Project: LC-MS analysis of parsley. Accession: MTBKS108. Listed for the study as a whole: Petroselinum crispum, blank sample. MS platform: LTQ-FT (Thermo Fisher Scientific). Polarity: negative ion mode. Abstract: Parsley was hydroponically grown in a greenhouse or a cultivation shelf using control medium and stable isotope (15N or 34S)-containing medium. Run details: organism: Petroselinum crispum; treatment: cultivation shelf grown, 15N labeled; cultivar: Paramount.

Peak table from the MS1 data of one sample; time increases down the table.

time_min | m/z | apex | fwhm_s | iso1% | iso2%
55.27 | 745.2354 | 1.4e5 | 16 | 39 | 8
55.34 | 1115.2678 | 1.8e6 | 22 | 56 | 18
55.34 | 513.1403 | 5.9e5 | 26 | 23 | -
55.36 | 557.1293 | 1.0e7 | 26 | 26 | 4
55.39 | 1029.2693 | 3.9e5 | 15 | 49 | 18
55.42 | 995.3782 | 3.5e5 | 15 | 46 | 17
55.45 | 471.1296 | 4.3e5 | 21 | 23 | 3
55.45 | 483.2449 | 3.4e5 | 19 | 18 | 2
55.67 | 555.2656 | 3.3e5 | 15 | 20 | -
55.76 | 633.2492 | 2.8e5 | 12 | 33 | 7
55.83 | 1249.4301 | 1.4e5 | 11 | 72 | 28
55.87 | 1015.3472 | 2.6e5 | 13 | 52 | 18
55.99 | 615.1711 | 3.3e7 | 21 | 31 | 5
56.02 | 1087.3126 | 7.9e5 | 18 | 55 | 22
56.08 | 1231.3477 | 1.8e7 | 14 | 64 | 23
56.17 | 1173.3074 | 2.4e7 | 10 | 61 | 19
56.21 | 1423.3642 | 1.4e5 | 10 | 120 | -
56.21 | 614.1921 | 1.2e5 | 22 | - | -
56.28 | 964.8375 | 1.8e5 | 41 | - | -
56.28 | 962.2551 | 1.8e5 | 41 | - | -
56.28 | 959.6867 | 1.5e5 | 41 | - | -
56.28 | 747.0935 | 1.3e5 | 40 | - | -
56.28 | 677.0287 | 1.3e5 | 41 | - | -
56.28 | 469.1509 | 1.2e5 | 52 | - | -
56.31 | 1029.2711 | 1.1e6 | 21 | 50 | 16
56.31 | 557.1144 | 2.8e5 | 30 | 58 | -
56.31 | 843.1052 | 2.2e5 | 40 | - | -
56.31 | 562.9563 | 1.9e5 | 43 | - | -
56.31 | 517.7198 | 1.9e5 | 43 | - | -
56.31 | 614.7454 | 1.8e5 | 43 | - | -
56.31 | 562.0762 | 1.5e5 | 43 | - | -
56.31 | 561.1988 | 1.4e5 | 48 | - | -
56.35 | 1115.2659 | 6.7e7 | 26 | 60 | 22
56.35 | 519.2150 | 1.8e5 | 40 | 29 | -
56.35 | 612.6505 | 1.7e5 | 46 | - | -
56.35 | 1116.3291 | 1.6e5 | 26 | - | -
56.35 | 516.9753 | 1.5e5 | 43 | - | -
56.35 | 967.4337 | 1.5e5 | 43 | - | -
56.35 | 1120.2846 | 1.4e5 | 26 | - | -
56.35 | 560.3243 | 1.2e5 | 50 | - | -
56.38 | 837.2050 | 1.7e5 | 30 | - | -
56.42 | 1396.3502 | 1.9e5 | 30 | - | -
56.42 | 750.2115 | 1.7e5 | 41 | - | -
56.42 | 1124.1285 | 1.3e5 | 41 | - | -
56.46 | 1118.2795 | 3.5e6 | 24 | 21 | -
56.46 | 1115.2224 | 2.7e6 | 22 | 32 | 8
56.46 | 1115.7734 | 4.5e5 | 24 | 31 | -
56.46 | 223.0607 | 1.5e5 | 22 | - | -
56.46 | 1120.6245 | 1.4e5 | 38 | - | -
56.46 | 748.6493 | 1.3e5 | 40 | - | -
56.46 | 1116.1788 | 1.2e5 | 24 | - | -
56.46 | 1122.3735 | 1.2e5 | 36 | - | -
56.49 | 557.1187 | 2.8e5 | 19 | - | -
56.49 | 1115.3231 | 2.6e5 | 26 | - | -
56.53 | 557.1299 | 4.1e7 | 38 | - | -
56.53 | 513.1408 | 2.5e6 | 38 | 26 | 3
56.53 | 559.1368 | 1.4e6 | 36 | 18 | 2
56.60 | 1394.3443 | 6.2e5 | 28 | 137 | -
56.60 | 836.2015 | 4.1e5 | 28 | 80 | -
56.64 | 557.1471 | 1.2e5 | 34 | - | -
56.77 | 1191.3884 | 3.3e5 | 14 | 62 | 20
56.84 | 633.2500 | 2.1e5 | 14 | 33 | 6
56.84 | 1029.2694 | 1.7e5 | 22 | 52 | 19
57.01 | 471.1294 | 5.7e5 | 20 | 22 | 2
57.04 | 831.2345 | 6.0e5 | 17 | 35 | 9
57.22 | 1189.2692 | 1.3e5 | 19 | 63 | 22
57.76 | 615.1713 | 2.6e5 | 27 | 28 | 5
57.95 | 471.1290 | 2.6e6 | 18 | 20 | 1
57.95 | 943.2662 | 5.4e5 | 16 | 50 | 15
58.17 | 577.2290 | 1.8e5 | 14 | 27 | 4
58.24 | 733.1968 | 6.5e5 | 17 | 31 | 5
58.24 | 689.2079 | 1.4e5 | 17 | 37 | 8
58.31 | 665.2748 | 5.2e5 | 15 | 33 | 5
58.54 | 649.1404 | 1.3e5 | 39 | 27 | -
58.66 | 615.1707 | 9.1e5 | 23 | 28 | 4
58.66 | 663.2288 | 1.3e5 | 14 | 27 | 5
59.18 | 647.2641 | 6.0e5 | 17 | 32 | 6
59.29 | 557.1291 | 1.1e6 | 27 | 25 | 3
59.33 | 513.1399 | 3.1e5 | 27 | 25 | -
59.77 | 1115.2675 | 2.1e5 | 67 | 59 | 21
60.24 | 647.2644 | 6.7e6 | 19 | 34 | 5
60.24 | 646.2675 | 6.2e5 | 19 | - | -
60.24 | 1295.5414 | 6.1e5 | 14 | 71 | 28
60.24 | 1294.5445 | 1.2e5 | 14 | - | -
60.58 | 807.4016 | 1.8e5 | 14 | 35 | 7
60.58 | 405.2129 | 1.3e5 | 14 | 17 | -
61.12 | 933.3391 | 1.5e5 | 20 | 49 | 14
61.41 | 855.3858 | 1.7e5 | 15 | 38 | 10
61.89 | 329.2331 | 1.2e5 | 41 | 17 | 2
65.09 | 693.3324 | 1.3e6 | 15 | 30 | 5
65.38 | 645.2483 | 6.9e5 | 17 | 30 | 5
68.79 | 695.3480 | 1.8e5 | 15 | 28 | 7
71.63 | 721.3635 | 4.1e6 | 19 | 36 | 7
71.63 | 675.3592 | 3.9e5 | 17 | 31 | 6
72.80 | 531.2802 | 3.8e6 | 18 | 26 | 3
72.80 | 485.2757 | 1.8e5 | 18 | 24 | 1
72.91 | 737.3535 | 2.0e5 | 15 | 37 | 10
72.97 | 721.3645 | 2.9e5 | 17 | 35 | 9
73.01 | 252.0746 | 2.5e5 | 11 | 10 | -
73.12 | 251.0710 | 2.6e6 | 24 | 11 | 1
73.12 | 503.1496 | 8.0e5 | 20 | 29 | 4
73.91 | 531.2806 | 1.2e5 | 20 | 26 | 4
75.44 | 727.2376 | 9.7e5 | 18 | 39 | 7
75.85 | 723.3791 | 1.2e6 | 20 | 33 | 6
76.88 | 505.2803 | 1.5e5 | 28 | 28 | -
77.38 | 533.2959 | 5.4e5 | 18 | 23 | 2
78.23 | 563.3114 | 1.7e5 | 25 | 29 | 4
78.56 | 477.2746 | 4.8e5 | 20 | 18 | 2
79.01 | 699.3795 | 3.5e6 | 20 | 34 | 7
79.01 | 653.3748 | 3.2e5 | 20 | 27 | 6
79.90 | 477.2746 | 6.9e5 | 20 | 20 | 1
80.52 | 559.3116 | 7.7e5 | 18 | 26 | 3
80.82 | 699.3789 | 3.6e5 | 18 | 27 | 5
81.83 | 709.2275 | 1.7e5 | 15 | 35 | 7
82.50 | 431.2432 | 1.3e6 | 21 | 20 | 2
82.50 | 863.4942 | 1.2e5 | 18 | 50 | 16
82.89 | 565.3268 | 6.8e5 | 26 | 25 | 3
83.29 | 431.2434 | 2.8e5 | 24 | 23 | 2
84.26 | 453.2747 | 6.0e5 | 25 | 18 | 1
84.71 | 565.3268 | 1.3e6 | 32 | 24 | 3
85.60 | 561.3274 | 2.2e5 | 18 | 27 | 3
88.66 | 685.3792 | 1.6e5 | 24 | 35 | 6
89.87 | 393.2080 | 1.4e5 | 43 | 17 | 1
93.45 | 541.3269 | 4.8e5 | 72 | 22 | 2
93.91 | 513.3065 | 2.5e5 | 21 | 25 | 2
94.47 | 679.4052 | 5.1e5 | 36 | 35 | 6
94.60 | 725.4106 | 5.0e5 | 36 | 37 | 7
95.21 | 737.4106 | 1.7e5 | 19 | 34 | 7
98.87 | 919.5189 | 6.5e5 | 25 | 52 | 13
100.33 | 753.4428 | 1.3e5 | 19 | 40 | 10
100.54 | 480.9703 | 1.3e5 | 33 | 9 | -
100.58 | 544.9661 | 3.2e5 | 33 | 9 | -
100.61 | 271.2278 | 2.2e5 | 14 | 13 | -
100.65 | 271.2276 | 1.8e5 | 9 | 15 | -
101.21 | 807.4893 | 4.0e5 | 12 | 45 | 11
101.78 | 725.4633 | 1.7e5 | 24 | 41 | 9
101.90 | 807.4894 | 3.0e5 | 14 | 44 | 11
101.98 | 491.3225 | 2.2e5 | 14 | 26 | 3
101.98 | 481.2938 | 1.5e5 | 14 | 19 | 28
102.09 | 563.3226 | 1.9e5 | 12 | 29 | 4
102.21 | 847.4998 | 3.4e5 | 26 | - | -
102.41 | 848.5037 | 1.7e5 | 26 | - | -
102.44 | 609.2284 | 2.0e5 | 14 | 33 | 6
102.60 | 453.2709 | 1.7e5 | 197 | 15 | 2
103.46 | 807.4902 | 1.2e5 | 15 | 42 | 7
104.36 | 953.5470 | 2.6e6 | 26 | 54 | 17
104.40 | 943.5186 | 4.0e5 | 31 | 52 | 29
104.95 | 763.4628 | 3.5e5 | 10 | - | -
